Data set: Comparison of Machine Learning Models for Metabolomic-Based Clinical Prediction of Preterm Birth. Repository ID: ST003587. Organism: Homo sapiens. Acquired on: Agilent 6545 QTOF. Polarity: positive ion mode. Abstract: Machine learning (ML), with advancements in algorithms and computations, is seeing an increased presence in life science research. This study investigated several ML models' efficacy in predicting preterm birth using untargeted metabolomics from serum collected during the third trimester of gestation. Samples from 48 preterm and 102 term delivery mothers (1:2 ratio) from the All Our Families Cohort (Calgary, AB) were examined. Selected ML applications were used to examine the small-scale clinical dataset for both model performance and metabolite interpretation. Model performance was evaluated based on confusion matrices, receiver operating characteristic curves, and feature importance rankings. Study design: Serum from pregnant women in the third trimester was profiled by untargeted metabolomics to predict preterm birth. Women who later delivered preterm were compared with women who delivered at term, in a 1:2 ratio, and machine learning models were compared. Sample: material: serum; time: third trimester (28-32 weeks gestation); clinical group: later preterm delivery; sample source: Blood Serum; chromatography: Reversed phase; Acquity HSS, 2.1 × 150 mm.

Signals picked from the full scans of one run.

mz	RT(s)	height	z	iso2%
199.114	59	7.2e3	1	-
208.069	59	2.7e3	-	-
203.139	59	1.9e3	-	-
216.097	59	1.9e3	-	-
189.074	60	7.5e4	1	1
186.088	60	1.6e4	1	7
144.102	60	8.9e3	1	-
229.154	60	5.7e3	1	-
192.087	60	3.0e3	-	-
186.112	60	2.7e3	-	-
262.128	60	2.4e3	1	-
130.050	60	2.0e3	-	-
240.084	60	1.8e3	-	-
169.035	60	4.9e3	-	-
132.077	60	3.6e4	1	-
130.086	60	1.1e4	1	-
116.071	61	7.3e4	1	-
173.092	61	1.1e4	1	-
218.102	63	1.3e4	1	-
150.058	64	5.9e3	-	-
127.048	64	3.9e3	-	-
191.053	65	5.3e3	1	-
259.025	66	7.5e3	1	-
220.118	66	2.0e3	-	-
261.022	67	2.3e3	-	-
131.929	67	1.9e3	-	-
209.059	67	1.6e3	-	-
112.530	68	2.6e3	-	-
103.023	68	2.0e3	-	-
112.028	68	4.3e4	1	2
94.504	68	1.6e3	-	-
269.053	69	2.9e3	-	-
66.004	69	2.0e3	-	-
193.997	69	1.6e3	-	-
192.979	70	2.1e3	-	-
131.002	70	1.7e3	-	-
113.963	70	4.2e3	-	-
86.518	70	2.3e3	-	-
118.086	71	2.2e5	1	-
72.081	71	2.2e4	1	-
177.007	71	1.2e4	-	-
140.068	71	4.8e3	-	-
132.004	71	1.4e3	-	-
158.962	72	1.6e3	-	-
130.086	73	1.2e4	1	-
219.083	73	2.3e3	-	-
199.117	73	2.3e3	-	-
129.052	73	1.5e4	-	-
192.159	73	7.7e3	1	-
187.057	73	6.2e3	1	-
231.084	73	5.4e3	1	-
214.068	73	3.9e3	-	-
221.033	73	2.2e3	-	-
205.068	73	2.0e3	-	-
302.119	73	2.0e3	-	-
182.081	73	1.5e5	1	1
150.058	73	5.5e4	1	3
169.035	73	4.2e4	1	-
229.154	73	3.0e4	1	-
136.075	73	2.7e4	1	-
130.050	73	2.2e4	1	-
137.045	73	2.1e4	1	3
165.054	73	1.7e4	1	-
173.092	73	1.7e4	-	-
280.138	73	1.7e4	1	2
202.180	73	1.6e4	1	-
220.118	73	1.6e4	1	-
133.032	73	1.1e4	1	4
213.123	73	1.0e4	1	-
123.044	73	8.4e3	1	-
134.117	73	8.3e3	1	-
262.128	73	6.9e3	1	-
119.049	73	4.5e3	1	-
156.138	73	4.0e3	1	-
190.107	73	3.5e3	1	-
147.044	73	3.1e3	1	-
91.054	73	2.9e3	-	-
174.113	73	2.8e3	-	-
154.047	73	2.7e3	-	-
316.135	73	2.3e3	1	-
95.049	73	2.3e3	-	-
217.097	73	2.2e3	-	-
260.112	73	2.1e3	-	-
344.132	73	1.8e3	1	-
152.031	73	1.8e3	-	-
174.991	73	1.8e3	-	-
148.097	73	1.6e3	-	-
204.063	73	1.6e3	-	-
242.100	73	1.5e3	-	-
212.088	73	1.5e3	-	-
208.154	73	1.4e3	-	-
121.051	74	1.2e5	1	-
294.154	74	2.3e4	1	2
291.104	74	1.6e4	1	-
276.143	74	7.8e3	1	-
102.127	74	7.3e3	1	-
198.074	74	6.2e3	1	-
217.067	74	3.6e3	1	-
153.065	74	3.2e3	-	-
158.154	74	3.1e3	-	-
113.107	74	3.0e3	-	-
241.154	74	2.9e3	1	-
160.107	74	2.4e3	-	-
320.157	74	2.4e3	1	-
188.127	74	2.3e3	-	-
291.069	74	2.1e3	-	-
104.053	74	2.0e3	-	-
232.117	74	1.5e3	-	-
132.102	74	7.6e5	1	-
86.096	74	8.6e4	1	-
171.063	74	4.8e3	-	-
245.099	74	3.1e3	-	-
261.094	74	2.6e3	1	-
215.052	74	2.3e3	-	-
203.138	74	1.8e3	-	-
289.089	74	3.5e3	1	-
275.109	74	1.7e3	-	-
243.083	75	3.7e3	-	-
159.028	75	4.5e3	-	-
175.047	75	3.7e3	1	-
228.083	76	3.7e3	-	-
135.003	76	5.4e3	-	-
108.042	84	4.8e3	-	-
193.997	85	1.8e3	-	-
215.052	86	2.0e3	-	-
86.518	87	2.4e3	-	-
158.963	87	5.7e3	-	-
72.937	88	1.6e3	-	-
155.082	89	2.1e3	-	-
141.958	91	7.4e3	-	-
182.985	92	2.0e3	-	-
192.979	93	1.5e3	-	-
172.096	94	2.3e3	-	-
203.008	95	8.8e3	1	-
173.079	98	1.0e5	1	1
116.070	98	1.9e3	-	-
89.507	99	6.7e3	-	-
213.073	100	1.5e3	-	-
68.993	102	4.4e3	-	-
157.083	102	6.3e3	1	-
289.089	105	3.0e3	-	-
124.991	105	3.1e3	-	-
149.019	106	1.6e4	1	-
189.007	106	2.7e3	-	-
154.047	106	8.1e3	1	-
143.067	107	1.9e3	-	-
187.057	110	2.9e3	-	-
185.078	113	4.1e3	-	-
171.020	113	2.5e3	-	-
212.089	113	1.4e3	-	-
191.029	116	2.3e3	-	-
169.047	117	1.4e4	1	-
140.068	117	1.3e4	1	-
147.002	117	2.6e3	-	-
167.031	118	4.2e3	1	-
100.112	120	3.9e3	-	-
81.521	123	1.4e3	-	-
125.986	126	5.9e3	-	-
61.007	127	1.5e3	-	-
231.084	128	1.8e3	-	-
132.004	132	4.4e3	-	-
161.019	133	4.1e3	-	-
155.001	133	2.0e3	-	-
157.047	135	1.4e3	-	-
213.073	137	1.7e3	-	-
186.112	139	1.7e4	1	-
158.002	142	1.8e3	-	-
209.092	146	1.5e3	-	-
157.083	146	3.0e3	-	-
234.133	146	2.6e3	1	-
130.086	147	1.5e3	-	-
84.959	147	2.8e3	-	-
157.096	147	1.6e3	-	-
194.079	148	7.4e3	-	-
120.081	151	3.0e5	1	-
131.049	151	2.4e3	1	-
107.049	151	2.3e3	-	-
305.146	151	1.6e3	-	-
166.087	151	5.6e5	1	-
103.054	151	2.3e4	1	-
149.059	151	2.1e3	-	-
189.043	156	1.8e3	-	-
227.088	157	3.1e3	-	-
100.076	159	9.0e3	1	-
122.057	159	6.1e3	1	-
213.073	159	9.5e3	1	-
132.102	161	1.8e3	-	-
198.074	161	1.7e3	-	-
154.084	161	1.2e4	-	-
125.071	162	1.4e3	-	-
183.063	166	9.2e3	1	-
168.063	169	1.6e3	-	-
184.040	170	1.7e3	-	-
217.105	177	1.9e5	1	1
195.123	177	2.1e3	-	-
157.084	177	3.4e4	1	-
239.137	177	3.3e3	1	-
187.094	181	6.3e3	1	-
171.063	181	2.5e3	-	-
185.042	181	1.8e3	-	-
232.154	183	2.8e3	-	-
168.063	184	2.1e3	-	-
171.099	185	1.7e3	-	-
301.125	185	2.1e3	-	-
197.078	187	2.4e3	-	-
231.170	188	1.1e4	1	-
157.084	189	7.2e4	1	-
243.083	189	1.5e3	-	-
185.042	191	3.8e3	-	-
302.196	192	7.3e3	1	-
207.110	192	7.0e3	1	-
215.089	195	1.6e3	-	-
239.138	195	3.9e3	1	-
187.094	196	2.8e4	1	-
169.084	197	3.3e3	-	-
166.084	197	1.7e3	-	-
229.068	197	9.4e3	1	-
301.125	197	1.5e3	-	-
185.079	202	4.8e3	1	-
207.060	202	1.9e3	-	-
127.075	202	1.7e3	-	-
243.182	203	1.9e3	2	-
224.089	203	6.7e3	1	-
197.078	203	6.7e3	1	-
223.108	204	2.9e3	-	-
303.140	204	2.4e3	1	-
261.130	205	2.0e4	1	-
135.101	206	1.9e3	-	-
157.084	206	2.8e5	1	-
181.072	206	2.7e3	-	-
183.063	207	2.7e3	-	-
263.136	207	1.7e3	-	-
146.060	208	7.5e3	1	-
118.065	208	5.4e3	1	-
132.080	208	4.0e3	1	-
205.098	208	2.8e5	1	1
188.071	208	2.7e5	1	-
416.215	208	1.3e4	1	-
159.091	208	5.8e3	1	-
144.081	208	5.7e3	1	-
434.225	208	4.5e3	1	-
227.080	208	3.4e3	1	-
170.060	208	2.6e3	1	-
130.065	208	1.6e3	-	-
305.156	210	3.0e4	1	1
183.099	210	2.2e3	-	-
231.120	212	5.3e3	1	-
217.097	212	4.5e3	1	-
105.526	214	2.0e3	-	-
169.017	215	3.2e3	-	-
261.143	215	1.9e3	-	-
175.034	215	6.8e3	1	-
153.052	215	2.0e3	-	-
241.155	215	1.4e4	1	-
251.175	215	3.1e3	1	-
103.089	216	5.0e3	-	-
121.088	216	3.4e3	-	-
227.088	216	2.2e3	-	-
126.091	216	1.7e3	-	-
209.078	216	1.5e3	-	-
201.109	217	6.2e3	1	-
181.084	218	4.9e3	-	-
183.063	218	2.4e3	-	-
215.089	220	1.9e3	-	-
198.044	220	1.5e3	-	-
114.092	221	1.9e5	1	-
136.074	221	8.4e4	1	-
379.193	221	4.1e4	1	1
249.156	221	2.2e3	-	-
97.036	221	2.3e3	-	-
277.152	222	7.3e3	1	-
305.156	223	7.2e3	1	-
195.099	223	2.0e3	-	-
231.120	224	2.7e3	-	-
141.091	224	9.6e3	1	-
101.530	224	3.9e3	-	-
163.073	224	1.7e3	-	-
123.081	224	2.0e3	-	-
95.086	224	1.9e3	-	-
227.088	225	4.4e3	1	-
374.203	226	2.7e3	1	-
101.949	226	1.8e3	-	-
225.110	227	2.1e3	-	-
261.121	227	5.4e3	1	-
185.079	228	2.2e3	-	-
205.084	229	1.5e3	-	-
453.245	230	1.2e4	2	-
130.159	231	1.1e4	1	-
179.068	231	3.3e3	1	-
527.282	231	1.6e3	1	-
211.094	231	4.9e3	1	-
247.143	231	2.8e3	1	-
209.078	232	3.6e3	1	-
275.145	232	2.9e3	1	-
253.154	234	2.0e3	1	-
212.128	234	1.6e3	-	-
200.047	234	1.6e3	-	-
201.109	236	7.2e3	1	-
246.169	236	2.4e3	1	-
316.211	236	1.0e4	1	-
171.112	236	1.6e3	-	-
234.110	237	6.2e4	1	1
349.182	237	5.1e3	1	-
239.125	237	3.7e3	1	-
122.059	238	2.5e3	-	-
182.115	238	2.0e3	-	-
202.047	238	1.8e3	-	-
223.093	239	3.9e3	1	-
144.081	239	2.2e3	-	-
217.097	240	5.9e3	1	-
261.121	240	4.5e3	1	-
195.088	240	9.9e3	1	-
175.034	242	1.8e3	-	-
245.135	242	4.2e3	1	-
638.350	242	1.6e3	1	-
197.078	243	3.2e3	1	-
167.067	243	1.5e3	-	-
272.185	244	2.7e3	1	-
485.271	244	1.5e3	1	-
195.098	244	5.6e3	1	-
299.145	245	4.1e3	1	-
182.078	246	1.5e3	-	-
388.219	246	4.5e3	1	-
213.109	246	5.8e3	1	-
209.078	247	1.8e3	-	-
171.099	247	5.9e3	1	-
319.172	247	1.7e3	-	-
317.206	247	3.0e3	1	-
265.121	248	1.8e3	-	-
393.208	249	3.8e3	1	-
193.084	249	2.2e3	-	-
163.073	249	1.5e3	-	-
245.186	250	3.8e3	1	-
388.220	251	2.1e4	1	-
539.268	252	4.5e3	2	-
215.126	253	5.6e4	1	1
239.125	254	3.3e3	1	-
603.790	255	1.7e4	2	-
269.135	255	2.6e3	1	-
415.511	255	2.1e3	3	-
614.780	255	1.9e3	2	-
510.758	255	1.0e4	2	-
749.419	256	2.9e3	1	10
675.816	256	7.5e3	2	-
632.300	256	3.2e3	2	-
499.288	257	1.1e4	1	3
289.161	257	4.2e3	1	-
191.068	258	1.5e3	-	-
175.034	259	2.2e3	-	-
237.109	259	5.9e3	-	-
437.234	259	2.7e3	1	-
596.340	260	1.9e3	1	-
733.330	261	9.1e3	2	-
501.871	261	1.8e3	3	-
489.222	261	1.7e3	3	-
860.487	261	1.6e3	1	-
251.125	261	2.6e3	1	-
213.109	264	1.7e3	-	-
749.380	267	2.0e3	1	-
481.260	268	2.2e3	1	-
245.135	270	7.2e3	1	-
197.078	271	3.4e3	1	-
333.187	271	3.4e3	-	-
259.151	271	1.7e3	-	-
174.128	272	1.5e3	-	-
199.094	273	4.6e3	1	-
279.170	273	6.5e3	1	-
210.110	274	2.0e3	-	-
235.094	274	6.5e3	1	-
610.356	275	7.8e3	1	5
239.125	276	3.1e3	-	-
525.286	276	1.7e3	1	-
214.064	277	6.9e5	1	31
154.042	277	1.7e5	1	25
155.026	277	1.8e4	-	-
119.073	277	1.0e4	1	-
118.065	277	9.8e3	-	-
368.172	277	5.2e3	1	26
157.022	277	4.1e3	1	-
137.015	277	2.4e3	-	-
177.100	278	1.4e5	1	-
155.118	278	6.0e3	1	-
91.054	278	1.6e3	-	-
249.109	278	5.4e3	1	-
377.213	281	2.3e3	1	-
471.195	282	7.1e3	1	24
721.424	282	4.5e3	1	9
267.119	282	1.4e3	-	-
269.099	283	9.5e3	1	-
397.158	283	4.4e3	1	26
229.107	283	2.5e3	1	-
163.549	283	1.6e3	-	-
313.154	283	9.3e4	1	1
120.081	283	2.7e3	1	-
303.177	284	3.1e3	-	-
832.492	285	3.4e3	1	13
126.091	287	1.5e3	-	-
253.104	288	1.9e3	-	-
139.075	289	2.0e3	-	-
165.089	289	2.0e3	-	-
